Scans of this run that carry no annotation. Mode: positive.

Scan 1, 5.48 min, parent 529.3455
<peaks>
97.099	28
111.082	28
125.023	33
127.112	29
139.074	29
157.086	27
163.072	32
179.133	27
189.093	33
225.105	37
227.128	30
259.143	35
261.189	33
305.202	33
323.153	28
325.226	34
334.791	30
367.041	34
394.210	29
413.286	34
433.265	28
462.305	31
485.330	37
527.231	29
527.285	39
527.334	91
527.393	31
529.350	100
</peaks>

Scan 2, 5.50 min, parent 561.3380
<peaks>
123.085	27
125.097	23
137.120	23
167.105	23
189.118	39
209.127	23
217.143	23
223.135	23
227.126	46
246.141	23
267.161	28
277.178	27
279.194	24
293.212	26
313.218	26
319.187	25
352.170	23
354.236	26
357.216	26
386.080	23
387.210	30
401.227	27
447.268	39
541.353	28
541.447	23
559.320	30
559.358	32
561.340	100
</peaks>

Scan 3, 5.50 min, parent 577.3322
<peaks>
95.050	25
149.096	24
165.087	24
195.137	28
205.121	26
209.150	38
227.130	39
234.158	24
235.138	26
260.170	27
261.107	24
263.118	27
287.170	26
299.107	29
324.225	29
334.281	27
339.105	24
343.191	28
360.187	24
367.217	27
401.203	24
409.222	26
461.242	26
542.337	28
553.244	24
574.344	32
575.328	42
577.336	100
</peaks>

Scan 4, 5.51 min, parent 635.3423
<peaks>
95.084	17
111.080	17
121.095	20
123.084	18
149.122	18
153.090	17
170.083	17
189.114	20
201.127	19
203.109	21
233.178	17
241.077	18
263.127	17
264.239	19
270.154	20
273.145	17
307.157	25
308.131	18
333.167	23
337.106	29
343.187	19
353.190	17
362.271	17
363.223	20
380.166	18
475.226	20
633.351	18
635.340	100
</peaks>

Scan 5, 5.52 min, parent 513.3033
<peaks>
107.088	29
123.116	25
125.061	29
127.073	28
165.087	24
168.110	29
190.076	24
211.090	22
227.165	29
234.076	22
252.071	25
261.115	25
267.157	29
281.097	23
285.114	24
291.186	23
296.230	27
305.101	25
309.212	28
319.145	22
357.218	27
421.731	22
432.249	25
467.268	87
505.259	24
511.275	40
511.339	77
513.305	100
</peaks>

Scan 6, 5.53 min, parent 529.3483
<peaks>
85.063	25
99.047	28
133.090	28
139.110	28
143.090	23
167.113	25
176.152	23
190.134	24
193.081	25
203.149	22
207.142	22
213.120	22
231.138	41
243.166	22
261.179	23
263.087	23
269.101	23
297.235	22
363.193	23
383.202	22
421.265	25
492.238	23
510.272	23
513.328	25
526.180	66
527.317	35
527.348	25
529.350	100
</peaks>

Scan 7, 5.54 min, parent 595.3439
<peaks>
99.049	11
109.092	12
141.097	10
181.062	12
181.121	12
186.135	12
211.095	16
219.177	10
235.128	12
291.157	12
337.273	13
338.180	13
351.168	10
353.190	12
356.127	10
363.216	12
375.192	11
385.221	10
386.208	10
388.195	14
399.232	12
433.297	12
552.371	11
561.301	12
592.398	12
593.339	31
593.385	17
595.341	100
</peaks>

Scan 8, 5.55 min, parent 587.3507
<peaks>
95.107	33
99.083	28
125.101	26
132.085	30
139.048	28
164.109	28
169.093	39
171.103	28
189.116	34
191.140	27
207.133	28
211.095	33
215.160	28
227.128	100
228.133	42
247.172	26
273.160	28
277.119	32
339.203	26
345.174	26
395.674	26
397.224	30
399.241	29
401.175	29
511.279	26
553.359	29
569.328	53
585.350	39
</peaks>

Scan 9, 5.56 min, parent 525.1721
<peaks>
97.101	6
126.101	6
140.102	6
143.121	6
145.067	6
171.113	6
193.163	6
211.095	6
217.165	10
227.126	8
245.141	9
251.202	6
265.143	10
267.170	6
273.147	8
277.210	7
305.135	6
314.081	7
323.224	8
407.261	6
445.288	6
473.369	9
507.367	10
508.294	6
522.321	9
523.261	6
523.328	10
525.172	100
</peaks>

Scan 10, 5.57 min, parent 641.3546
<peaks>
175.110	26
189.109	53
204.131	24
207.102	24
213.108	27
217.115	25
227.129	97
245.144	27
248.106	24
271.146	25
327.214	25
368.231	30
397.221	74
415.233	45
437.261	26
452.482	27
453.246	74
455.261	26
508.204	25
589.331	36
609.325	26
623.336	100
624.342	26
627.389	28
638.384	38
639.330	38
639.440	26
641.354	43
</peaks>

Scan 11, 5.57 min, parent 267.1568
<peaks>
120.074	85
123.062	27
125.056	52
153.090	91
169.090	82
184.998	82
185.133	52
192.152	82
213.128	82
241.138	52
251.092	100
</peaks>

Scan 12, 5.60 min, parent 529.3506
<peaks>
95.051	19
99.043	19
99.073	23
107.084	19
115.095	21
121.043	20
125.099	21
133.099	22
164.088	23
165.095	19
221.132	25
269.198	19
299.271	21
315.161	23
340.138	20
357.262	19
373.166	20
388.151	23
392.219	21
402.240	21
406.288	24
411.241	21
467.318	21
470.332	20
509.376	26
526.319	21
527.331	34
529.350	100
</peaks>

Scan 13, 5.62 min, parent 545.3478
<peaks>
139.107	41
184.072	100
209.040	33
219.175	33
231.123	36
238.108	33
259.133	32
259.159	33
281.157	33
299.206	45
303.201	41
329.208	54
355.207	32
361.247	34
363.212	37
366.190	32
369.325	32
377.224	32
388.242	40
403.248	53
427.311	33
429.263	40
455.261	32
461.268	33
487.299	49
529.356	80
530.313	34
543.319	65
</peaks>

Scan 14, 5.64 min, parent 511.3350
<peaks>
93.068	24
133.104	22
136.079	20
145.098	26
177.126	20
219.101	20
225.111	20
243.029	20
255.211	22
259.203	20
267.154	45
267.160	29
268.223	20
269.147	36
279.120	24
285.259	26
291.206	22
329.195	22
333.189	28
335.075	23
352.188	23
358.174	22
398.229	20
398.996	22
433.252	24
474.310	21
509.317	36
511.336	100
</peaks>

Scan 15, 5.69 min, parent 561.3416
<peaks>
95.082	26
114.084	27
139.116	24
163.072	28
165.131	31
167.154	27
173.119	28
230.089	24
237.139	24
239.096	24
247.129	26
269.068	24
280.173	31
287.158	38
290.093	25
298.211	26
329.206	25
344.188	24
349.219	25
361.233	43
391.699	29
433.293	26
505.360	27
529.359	28
541.376	27
558.315	75
559.322	35
561.336	100
</peaks>

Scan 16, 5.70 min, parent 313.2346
<peaks>
105.068	11
107.051	8
117.051	13
125.099	10
141.128	7
149.059	9
159.119	7
165.095	7
173.138	8
177.128	9
183.147	7
195.031	10
195.173	16
209.109	10
209.155	10
233.177	8
240.165	7
251.196	10
257.104	9
261.227	11
262.110	8
265.130	8
275.076	8
296.297	11
297.297	8
304.155	8
311.215	8
313.233	100
</peaks>

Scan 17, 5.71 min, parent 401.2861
<peaks>
81.068	14
93.070	11
111.040	13
165.082	12
173.104	12
184.086	15
204.103	13
227.127	11
231.972	15
234.148	12
240.746	12
241.145	13
252.179	14
259.165	11
270.052	14
275.125	12
282.293	14
291.274	10
303.194	11
304.141	11
341.242	14
351.116	15
362.176	10
363.291	11
366.312	11
383.294	16
385.148	11
401.292	100
</peaks>

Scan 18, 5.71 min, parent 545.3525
<peaks>
90.057	17
95.051	17
111.086	18
159.101	18
169.124	17
193.097	17
199.126	17
237.138	17
240.184	17
257.136	18
272.227	17
298.228	18
299.078	17
301.188	22
302.955	26
355.143	17
355.218	17
358.212	20
371.225	26
383.247	17
385.234	23
429.263	18
501.273	17
511.263	22
542.321	26
542.368	24
543.285	24
545.352	100
</peaks>

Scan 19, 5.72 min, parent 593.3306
<peaks>
97.101	20
111.084	24
179.140	21
184.040	22
184.073	22
189.094	22
191.104	21
195.116	35
247.147	30
252.144	21
255.192	21
261.156	21
277.088	23
287.162	20
305.170	21
385.324	20
404.224	33
407.226	21
411.294	21
439.216	22
541.331	27
557.395	23
574.545	24
575.338	23
590.343	23
591.320	34
591.354	30
593.337	100
</peaks>

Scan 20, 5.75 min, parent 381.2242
<peaks>
89.056	10
107.084	9
127.071	11
133.108	8
153.088	8
177.105	8
186.135	9
189.130	8
211.133	10
217.151	12
222.183	8
223.102	9
237.114	9
239.155	9
247.107	10
249.183	8
251.152	9
261.192	8
263.175	9
264.200	8
265.185	8
276.131	12
289.127	11
332.735	11
363.174	10
365.166	8
379.704	9
381.226	100
</peaks>

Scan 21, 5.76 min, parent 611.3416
<peaks>
113.097	17
119.086	19
127.080	20
139.050	22
145.053	19
175.070	17
189.078	18
225.113	29
227.124	20
249.205	19
267.177	17
290.049	21
315.152	17
337.255	19
355.132	17
415.128	19
424.234	19
429.203	19
440.311	20
480.782	19
486.286	21
582.829	22
583.820	19
608.421	21
608.800	17
609.342	49
609.363	28
611.341	100
</peaks>

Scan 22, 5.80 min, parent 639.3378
<peaks>
125.097	9
133.081	9
154.139	9
189.111	13
231.211	9
291.164	10
297.112	10
303.191	12
309.166	25
313.235	9
343.194	9
386.208	11
395.258	11
403.200	9
437.214	11
451.234	24
452.224	12
453.288	12
465.375	12
499.292	9
575.501	9
619.985	11
620.251	10
623.428	9
636.401	9
637.356	11
637.477	9
639.334	100
</peaks>

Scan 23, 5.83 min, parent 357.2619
<peaks>
91.065	21
93.071	22
153.085	20
168.141	22
173.127	22
175.146	20
185.122	22
187.149	27
187.242	20
211.084	22
227.147	20
239.172	21
240.236	40
291.202	33
294.095	21
294.200	20
295.223	20
298.159	21
298.238	21
315.240	24
320.150	22
321.244	24
323.213	21
327.708	20
329.675	39
331.098	23
332.182	22
357.259	100
</peaks>

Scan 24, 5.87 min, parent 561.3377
<peaks>
123.041	32
124.079	17
133.089	17
154.023	18
157.091	16
171.119	16
220.107	18
233.093	18
235.107	29
245.134	18
247.126	18
281.207	22
293.173	16
314.682	17
316.192	17
346.215	18
353.251	18
420.240	17
443.302	17
447.279	26
463.241	17
464.216	22
503.314	18
523.338	17
527.324	17
545.338	23
559.324	28
561.342	100
</peaks>

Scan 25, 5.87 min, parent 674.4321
<peaks>
117.090	30
131.071	24
135.119	24
151.105	25
167.105	27
173.052	26
181.102	25
185.093	31
209.114	45
271.170	39
292.220	31
328.347	31
341.253	27
369.264	25
394.297	29
408.170	27
422.439	27
431.265	25
453.543	27
485.321	37
495.304	31
505.277	31
617.449	25
649.368	26
655.413	28
670.739	25
671.450	100
672.445	92
</peaks>

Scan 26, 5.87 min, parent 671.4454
<peaks>
111.038	14
121.104	19
163.148	14
187.136	16
197.075	17
213.039	16
221.134	14
228.148	23
243.147	14
269.150	15
279.121	15
312.207	16
313.200	14
317.139	15
349.220	17
376.734	16
407.282	16
468.280	16
489.462	14
613.477	15
614.340	15
637.397	19
638.383	17
655.413	18
657.410	15
668.851	14
669.412	21
671.449	100
</peaks>

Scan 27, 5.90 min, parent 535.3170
<peaks>
83.053	20
141.082	17
163.110	19
177.109	23
179.100	17
194.067	16
224.138	22
225.146	16
227.132	16
282.313	17
311.229	16
346.178	21
347.227	22
358.261	17
364.325	17
428.361	17
437.342	20
447.261	18
454.369	25
459.330	17
496.241	20
497.349	21
500.307	19
517.354	17
533.306	16
533.312	17
533.362	100
535.323	30
</peaks>

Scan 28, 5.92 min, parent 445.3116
<peaks>
101.073	8
149.078	9
179.106	9
191.143	7
192.143	6
202.142	7
222.967	7
227.066	7
237.227	7
238.167	7
259.928	7
266.077	7
278.203	7
285.155	15
291.162	7
317.212	8
322.183	9
383.091	7
411.298	8
422.217	7
423.181	7
428.171	13
429.171	8
439.713	6
443.173	8
443.234	7
443.278	11
445.312	100
</peaks>

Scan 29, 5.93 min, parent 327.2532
<peaks>
83.088	22
109.101	21
117.054	76
119.090	28
127.112	23
135.117	24
145.091	28
147.096	25
188.153	25
189.124	24
201.143	24
215.066	28
251.193	22
255.186	35
274.168	34
275.208	25
279.227	25
282.153	24
283.204	24
285.282	22
291.123	29
293.126	22
295.196	27
311.268	21
325.128	24
325.229	21
325.280	22
327.249	100
</peaks>

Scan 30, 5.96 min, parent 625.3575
<peaks>
101.019	7
107.088	8
109.022	6
125.059	7
131.089	6
144.090	6
173.091	7
223.155	6
233.095	6
239.130	10
272.151	8
277.138	7
279.181	7
291.128	7
300.150	6
319.230	6
322.183	6
437.249	9
466.247	6
525.391	11
547.328	8
547.374	11
587.380	10
600.309	6
618.854	7
623.385	9
623.423	8
625.356	100
</peaks>

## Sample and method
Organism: Homo sapiens
Instrument: maXis
Run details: material: skin swab, lower back; clinical group: healthy; time: Week 8; method: reverse phase C18, positive ESI, Maxis Impact II
Title: Lululemon clothes study
Keywords: clothes, beauty
MassIVE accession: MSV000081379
